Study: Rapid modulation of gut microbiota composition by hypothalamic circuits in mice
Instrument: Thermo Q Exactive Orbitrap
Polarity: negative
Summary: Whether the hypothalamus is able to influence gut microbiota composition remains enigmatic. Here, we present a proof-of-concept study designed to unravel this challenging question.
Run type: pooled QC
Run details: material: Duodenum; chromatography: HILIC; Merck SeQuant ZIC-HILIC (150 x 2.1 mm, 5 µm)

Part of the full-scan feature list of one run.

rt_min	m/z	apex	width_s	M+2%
7.54	69.0094	7.7e4	65	-
7.54	145.0519	7.5e4	36	-
7.54	139.0050	7.2e4	39	-
7.54	118.9054	6.6e4	75	-
7.54	96.9611	5.4e4	58	-
7.54	117.0571	4.8e4	68	-
7.54	110.0261	4.7e4	58	-
7.54	160.8981	4.4e4	42	-
7.54	122.9771	3.8e4	42	-
7.54	159.0320	3.6e4	42	-
7.59	187.0387	3.9e5	16	-
7.59	338.9724	1.2e5	26	-
7.59	277.0654	9.0e4	13	-
7.59	144.9786	6.9e4	36	-
7.59	154.9998	4.9e4	45	-
7.59	245.0069	4.9e4	20	-
7.59	325.1842	4.4e4	39	-
7.59	172.9588	3.8e4	36	-
7.59	229.0880	3.5e4	26	-
7.59	157.8730	3.2e4	16	-
7.65	145.0154	5.5e5	36	-
7.65	498.2891	2.2e5	13	-
7.65	228.9825	1.7e5	46	-
7.65	187.9425	1.5e5	39	-
7.65	100.0049	1.2e5	65	-
7.65	218.9649	1.1e5	36	-
7.65	138.8613	1.1e5	36	-
7.65	255.0124	8.9e4	52	-
7.65	63.5051	8.9e4	49	-
7.65	138.9719	8.2e4	39	-
7.65	126.0210	7.3e4	72	-
7.65	124.0165	6.8e4	65	-
7.65	203.9373	5.2e4	42	-
7.65	137.9879	5.1e4	33	-
7.65	245.9474	4.6e4	45	-
7.65	676.2571	3.4e4	39	-
7.65	62.9853	3.2e4	23	-
7.70	660.3429	4.4e5	10	-
7.70	208.9863	4.2e5	49	-
7.70	183.0053	1.1e5	36	-
7.70	413.2772	9.6e4	23	-
7.70	116.9299	8.8e4	65	-
7.70	138.0209	8.4e4	71	-
7.70	168.9822	8.2e4	65	-
7.70	163.9095	6.3e4	33	-
7.70	153.0317	5.5e4	29	-
7.76	229.1560	4.8e5	20	-
7.76	356.0657	1.5e5	20	-
7.76	239.0776	1.1e5	19	-
7.76	287.0079	9.0e4	36	-
7.76	155.8754	8.9e4	39	-
7.76	197.0131	7.7e4	36	-
7.76	166.0157	7.0e4	88	-
7.76	158.0105	4.0e4	58	-
7.81	304.9649	3.8e5	16	-
7.81	91.0276	3.3e5	39	-
7.81	253.0021	3.2e5	10	-
7.81	276.0358	3.2e5	19	-
7.81	90.9804	2.4e5	13	-
7.81	690.3195	1.8e5	16	-
7.81	338.9263	1.6e5	13	-
7.81	273.0200	1.4e5	33	-
7.81	113.0258	1.4e5	29	-
7.81	253.0313	1.1e5	23	-
7.81	265.0198	8.5e4	16	-
7.81	127.0050	5.9e4	49	-
7.81	249.9423	5.7e4	49	-
7.81	91.0225	4.4e4	16	-
7.87	243.0623	4.9e5	13	-
7.87	266.0878	3.8e5	23	-
7.87	355.0096	2.5e5	19	-
7.87	309.0461	2.4e5	16	-
7.87	336.9288	2.0e5	13	-
7.87	296.9814	1.7e5	33	-
7.87	126.0321	1.2e5	42	-
7.87	149.9925	6.0e4	29	-
7.92	71.0139	4.6e5	20	-
7.92	321.0464	1.4e5	23	-
7.92	94.9726	8.0e4	88	-
7.92	91.9908	8.0e4	62	-
7.92	780.2053	6.6e4	20	-
7.92	226.0128	5.4e4	42	-
7.97	195.0518	3.8e5	52	-
7.97	204.1247	3.7e5	13	-
7.97	217.0303	3.6e5	16	-
7.97	190.9294	3.1e5	46	-
7.97	314.2084	2.5e5	20	-
7.97	676.3395	2.0e5	16	-
7.97	207.0516	1.3e5	36	-
7.97	146.9398	1.2e5	43	-
7.97	232.9317	1.1e5	68	-
7.97	261.1274	9.5e4	16	-
7.97	159.9730	9.4e4	36	-
7.97	172.9590	9.1e4	10	-
7.97	229.9375	8.3e4	46	-
7.97	128.9609	7.6e4	39	-
7.97	203.9372	6.7e4	13	-
7.97	63.9925	3.2e4	16	-
8.03	155.0110	3.3e5	10	-
8.03	90.9816	2.3e5	23	-
8.03	182.9986	2.0e5	33	-
8.03	220.0829	1.2e5	20	-
8.03	326.2085	8.9e4	16	-
8.03	93.0100	8.5e4	39	-
8.08	82.9614	4.5e5	13	-
8.08	91.0280	2.4e5	23	-
8.08	91.0155	7.4e4	75	-
8.08	279.2330	3.3e4	49	-
8.19	800.5459	1.3e5	13	-
8.25	385.2457	2.5e5	16	-
8.31	792.5348	4.9e4	13	-
8.36	134.8664	3.5e5	9	-
8.36	358.1985	3.3e5	13	-
8.36	397.2458	3.3e5	16	-
8.36	145.0154	3.1e5	13	-
8.36	372.2142	3.1e5	9	-
8.36	332.1650	2.7e5	9	-
8.36	524.2983	2.5e5	19	-
8.36	778.5628	1.7e5	16	-
8.36	336.1695	1.6e5	10	-
8.36	378.2035	8.2e4	16	-
8.36	91.0232	3.5e4	19	-
8.41	295.6091	4.0e5	16	-
8.41	293.1504	2.4e5	19	-
8.41	429.2720	1.4e5	13	-
8.41	142.9995	1.4e5	13	-
8.41	592.2250	1.3e5	19	-
8.41	528.2821	9.0e4	16	-
8.41	500.3080	7.5e4	25	-
8.41	514.3240	6.2e4	16	-
8.41	166.0155	4.4e4	32	-
8.41	129.9376	4.3e4	32	-
8.46	248.1140	3.1e5	13	-
8.46	273.0200	2.9e5	13	-
8.46	90.9817	2.4e5	19	-
8.46	334.1774	2.2e5	13	-
8.46	188.0935	1.9e5	16	-
8.46	144.1041	1.8e5	13	-
8.46	455.2480	7.2e4	9	-
8.46	140.0114	6.7e4	29	-
8.46	412.2198	6.6e4	16	-
8.46	452.3013	2.5e4	26	-
8.52	211.0940	3.3e5	16	-
8.52	255.0723	2.1e5	13	-
8.52	186.0724	1.9e5	16	-
8.52	183.0052	7.0e4	122	-
8.52	138.0209	6.4e4	45	-
8.52	195.1011	6.4e4	13	-
8.52	229.0097	5.8e4	22	-
8.52	117.0571	3.6e4	49	-
8.52	136.0357	2.6e4	39	-
8.57	119.0362	5.1e5	16	-
8.57	220.0830	4.3e5	13	-
8.57	173.0100	3.7e5	42	-
8.57	427.2566	2.7e5	19	-
8.57	237.0255	2.7e5	13	-
8.57	129.0207	2.6e5	42	-
8.57	182.9829	2.6e5	29	-
8.57	99.0096	2.6e5	13	-
8.57	101.0255	2.4e5	16	-
8.57	137.1057	1.4e5	16	-
8.57	120.0137	1.2e5	13	-
8.57	111.0101	1.1e5	29	-
8.57	143.0361	8.3e4	36	-
8.57	456.2819	7.5e4	25	-
8.57	122.9770	5.7e4	25	-
8.57	239.0774	4.9e4	16	-
8.57	168.0676	4.8e4	32	-
8.57	403.2014	4.7e4	32	-
8.57	201.0652	3.8e4	16	-
8.57	136.0528	3.7e4	19	-
8.57	98.0256	3.4e4	29	-
8.57	154.0158	2.6e4	22	-
8.62	242.0521	4.6e5	19	-
8.62	71.0139	3.3e5	58	-
8.62	294.6012	2.7e5	10	-
8.62	296.6172	2.7e5	19	-
8.62	318.1493	2.0e5	22	-
8.62	383.2301	2.0e5	9	-
8.62	130.9312	1.9e5	22	-
8.62	415.2563	1.7e5	16	-
8.62	272.0620	1.5e5	16	-
8.62	142.9828	1.3e5	16	-
8.62	128.9609	9.2e4	29	-
8.62	84.0097	7.9e4	45	-
8.62	486.2929	7.0e4	22	-
8.62	362.1752	6.9e4	22	-
8.62	285.0823	6.4e4	19	-
8.62	114.9911	6.3e4	45	-
8.62	158.9921	6.3e4	42	-
8.62	159.0673	5.9e4	39	-
8.62	84.9436	5.8e4	157	-
8.62	138.0321	5.4e4	42	-
8.62	156.0063	5.1e4	52	-
8.62	197.0131	4.8e4	35	-
8.62	141.9868	4.8e4	29	-
8.62	171.0672	4.2e4	19	-
8.62	666.1633	3.2e4	29	-
8.62	115.0162	3.1e4	29	-
8.62	129.0319	2.9e4	16	-
8.67	187.8618	5.4e5	19	-
8.67	578.2464	2.7e5	13	-
8.67	248.9219	2.3e5	10	-
8.67	232.9316	1.7e5	23	-
8.67	496.2729	1.6e5	16	-
8.67	135.9722	1.6e5	26	-
8.67	80.9656	1.4e5	16	-
8.67	227.1407	1.2e5	26	-
8.67	168.9821	1.1e5	25	-
8.67	442.2667	9.7e4	26	-
8.67	157.9773	9.4e4	16	-
8.67	72.9933	9.3e4	29	-
8.67	100.0048	6.8e4	32	-
8.67	245.9471	6.6e4	32	-
8.67	249.9424	4.5e4	13	-
8.67	142.0521	2.8e4	22	-
8.73	387.2247	3.8e5	10	-
8.73	468.2827	3.4e5	13	-
8.73	354.1259	1.5e5	13	-
8.73	139.0049	5.4e4	151	-
8.73	182.9755	3.7e4	35	-
8.73	94.0054	3.6e4	22	-
8.73	293.1756	2.8e4	32	-
8.73	194.0831	2.7e4	22	-
8.78	235.0727	4.9e5	13	-
8.78	401.2406	4.8e5	13	-
8.78	316.1879	4.2e5	13	-
8.78	352.1646	3.6e5	13	-
8.78	237.1013	3.5e5	16	-
8.78	687.5400	2.2e5	10	-
8.78	239.0985	1.2e5	16	-
8.78	212.9991	1.1e5	20	-
8.78	165.0315	6.6e4	32	-
8.78	183.0003	6.1e4	20	-
8.84	145.0153	5.0e5	26	-
8.84	343.1988	3.5e5	13	-
8.84	193.8161	3.1e5	16	-
8.84	211.0020	3.0e5	16	-
8.84	166.0650	2.8e5	10	-
8.84	147.0310	2.3e5	26	-
8.84	91.0287	1.9e5	20	-
8.84	205.8402	1.8e5	10	-
8.84	169.0516	1.7e5	113	-
8.84	443.2511	1.6e5	16	-
8.84	245.0069	1.4e5	26	-
8.84	154.9997	1.1e5	39	-
8.84	242.0784	9.5e4	13	-
8.84	390.1704	7.5e4	23	-
8.84	298.1772	7.4e4	32	-
8.84	204.0308	5.5e4	23	-
8.84	247.0040	5.1e4	26	-
8.84	180.9005	4.3e4	13	-
8.89	358.1983	3.2e5	13	-
8.89	233.0967	3.0e5	16	-
8.89	393.1907	3.0e5	16	-
8.89	180.0345	3.0e5	16	-
8.89	357.2145	2.8e5	32	-
8.89	244.0672	2.0e5	16	-
8.89	429.2352	1.9e5	20	-
8.89	174.0466	1.4e5	16	-
8.89	413.2406	1.4e5	16	-
8.89	176.0437	1.3e5	16	-
8.89	177.9138	1.0e5	13	-
8.89	395.1880	8.7e4	16	-
8.89	245.0965	7.0e4	16	-
8.89	820.5638	6.0e4	20	-
8.94	344.1829	4.3e5	20	-
8.94	415.2199	3.9e5	13	-
8.94	425.1628	1.4e5	13	-
8.94	389.1864	7.6e4	16	-
8.94	394.1750	6.5e4	26	-
8.94	382.1008	5.5e4	16	-
8.94	153.0316	3.5e4	52	-
8.94	141.9249	3.2e4	68	-
9.00	350.1723	6.8e4	26	-
9.06	566.3463	3.3e5	13	-
9.06	127.9447	1.1e5	16	-
9.06	299.9852	1.0e5	16	-
9.06	221.0936	6.4e4	13	-
9.11	144.9711	5.2e5	16	-
9.11	74.9404	3.3e5	16	-
9.11	248.9793	2.6e5	16	-
9.11	106.9239	2.3e5	16	-
9.11	301.9823	2.1e5	13	-
9.11	246.9822	2.0e5	13	-
9.11	462.9888	1.7e5	13	-
9.11	303.9794	1.7e5	16	-
9.11	192.0346	1.6e5	29	-
9.11	329.4827	1.5e5	10	-
9.11	464.9863	1.4e5	13	-
9.11	136.8929	1.2e5	33	-
9.11	356.9830	1.2e5	10	-
9.11	354.9856	1.1e5	13	-
9.11	331.4800	9.3e4	10	-
9.11	328.4843	9.3e4	13	-
9.11	84.9766	7.4e4	16	-
9.11	178.9504	7.0e4	16	-
9.11	146.9682	6.3e4	13	-
9.11	166.8374	6.3e4	16	-
9.11	202.9525	6.0e4	29	-
9.17	209.9348	5.2e5	13	-
9.17	134.8959	4.8e5	33	-
9.17	132.9557	4.5e5	13	-
9.17	181.0727	3.8e5	10	-
9.17	153.8697	3.4e5	26	-
9.17	467.2276	2.4e5	10	-
9.17	154.0588	2.3e5	13	-
9.17	200.9555	2.0e5	33	-
9.17	428.2516	1.9e5	10	-
9.17	155.8668	1.9e5	29	-
9.17	288.9751	1.9e5	33	-
9.17	431.2511	1.8e5	13	-
9.17	172.8433	1.8e5	16	-
9.17	185.0230	1.7e5	39	-
9.17	174.8404	1.6e5	10	-
9.17	177.9139	1.3e5	55	-
9.17	381.2144	1.2e5	16	-
9.17	464.2275	9.5e4	20	-
9.17	80.9946	8.3e4	29	-
9.17	228.0106	8.1e4	26	-
9.22	201.8028	5.0e5	23	-
9.22	348.1597	3.4e5	16	-
9.22	193.8161	3.1e5	16	-
9.22	384.1367	3.0e5	19	-
9.22	272.1613	2.6e5	20	-
9.22	92.9287	2.3e5	23	-
9.22	162.8469	2.0e5	20	-
9.22	308.1381	2.0e5	26	-
9.22	94.9259	1.9e5	23	-
9.22	207.8372	1.5e5	42	-
9.22	88.9886	1.5e5	68	-
9.22	227.0778	1.2e5	16	-
9.22	96.9705	1.0e5	16	-
9.22	152.9874	8.2e4	49	-
9.22	284.1614	7.4e4	23	-
9.22	310.1351	7.3e4	33	-
9.22	160.7887	6.0e4	42	-
9.22	115.0413	6.0e4	68	-
9.22	176.9062	3.0e4	36	-
9.27	287.0074	4.7e5	13	-
9.27	101.0255	3.9e5	16	-
9.27	160.8501	1.9e5	29	-
9.27	217.0193	1.7e5	13	-
9.27	96.0099	1.3e5	68	-
9.27	500.2713	1.1e5	26	-
9.27	212.9992	1.0e5	29	-
9.27	73.0296	7.7e4	52	-
9.27	125.8739	7.6e4	36	-
9.27	165.0315	6.0e4	45	-
9.27	371.2299	5.9e4	16	-
9.27	248.9581	5.9e4	55	-
9.27	312.9290	4.8e4	55	-
9.27	172.0269	3.4e4	26	-
9.33	143.0361	5.1e5	13	-
9.33	113.0258	4.7e5	13	-
9.33	162.8476	2.4e5	26	-
9.33	162.8332	2.2e5	29	-
9.33	160.8362	2.1e5	32	-
9.33	228.9990	1.7e5	23	-
9.33	191.0205	1.3e5	71	-
9.33	355.1989	1.0e5	23	-
9.33	194.9892	9.5e4	36	-
9.33	494.2376	6.4e4	39	-
9.33	158.0832	6.0e4	84	-
9.33	155.8753	4.7e4	36	-
9.33	172.8314	4.4e4	36	-
9.38	91.0273	3.6e5	100	-
9.38	258.8186	3.6e5	19	-
9.38	256.8218	2.9e5	26	-
9.38	253.8267	2.6e5	23	-
9.38	354.1616	2.6e5	10	-
9.38	219.8457	2.5e5	26	-
9.38	221.8429	2.0e5	29	-
9.38	317.0644	1.8e5	19	-
9.38	168.9821	1.8e5	90	-
9.38	261.8128	1.7e5	29	-
9.38	222.9034	1.3e5	39	-
9.38	417.2353	1.0e5	16	-
9.38	103.0410	8.4e4	103	-
9.38	138.8613	7.3e4	122	-
9.38	197.0230	5.1e4	16	-
9.43	302.1719	4.0e5	19	-
9.43	338.1488	3.6e5	13	-
9.43	209.0672	3.3e5	19	-
9.43	223.9004	2.9e5	45	-
9.43	272.0620	2.3e5	23	-
9.43	138.9719	1.9e5	26	-
9.43	258.1091	1.5e5	16	-
9.43	340.1459	1.5e5	19	-
9.43	229.0062	9.2e4	86	-
9.43	260.8157	8.4e4	42	-
9.43	213.8803	7.1e4	49	-
9.43	453.2124	6.8e4	13	-
9.43	131.9580	6.2e4	52	-
9.43	239.9135	6.1e4	29	-
9.43	69.0094	5.6e4	110	-
9.49	191.8559	4.9e5	26	-
9.49	409.1860	4.1e5	16	-
9.49	132.9557	3.6e5	19	-
9.49	185.8665	3.0e5	26	-
